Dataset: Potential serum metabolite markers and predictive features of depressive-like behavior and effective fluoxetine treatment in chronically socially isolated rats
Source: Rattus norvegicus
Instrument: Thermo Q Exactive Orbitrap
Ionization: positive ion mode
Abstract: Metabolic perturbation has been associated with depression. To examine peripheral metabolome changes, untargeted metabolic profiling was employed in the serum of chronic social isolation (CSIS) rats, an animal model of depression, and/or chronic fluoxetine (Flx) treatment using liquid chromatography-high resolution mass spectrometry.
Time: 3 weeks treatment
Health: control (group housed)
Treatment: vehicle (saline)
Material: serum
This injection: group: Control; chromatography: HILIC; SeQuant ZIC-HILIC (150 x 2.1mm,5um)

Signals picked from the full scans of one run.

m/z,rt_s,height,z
238.154,959,4.5e4,-
238.109,959,4.0e4,-
146.060,959,3.5e4,-
91.095,959,3.4e4,-
137.071,959,3.1e4,-
113.059,959,2.2e4,-
125.986,959,2.2e4,-
210.112,959,2.0e4,-
111.055,963,1.1e5,-
238.111,963,4.7e4,-
224.051,966,1.6e5,-
102.128,966,1.5e5,-
333.115,966,9.2e4,-
387.046,966,6.1e4,-
251.185,966,5.0e4,-
239.148,966,5.0e4,-
386.102,966,4.0e4,-
356.351,966,3.6e4,-
122.060,966,3.1e4,-
134.063,966,3.0e4,-
96.057,966,2.9e4,-
388.341,966,2.7e4,-
85.076,966,2.2e4,-
82.065,966,2.0e4,-
164.084,969,1.5e6,-
93.045,969,1.0e6,-
187.069,969,7.3e5,-
164.090,969,6.9e5,-
311.145,969,6.2e5,-
111.068,969,5.1e5,-
111.055,969,4.3e5,-
117.076,969,4.0e5,-
112.087,969,3.5e5,-
333.127,969,3.4e5,1
82.052,969,3.2e5,-
117.082,969,2.5e5,-
138.066,969,2.2e5,-
320.156,969,2.1e5,-
256.001,969,1.9e5,-
218.149,969,1.7e5,-
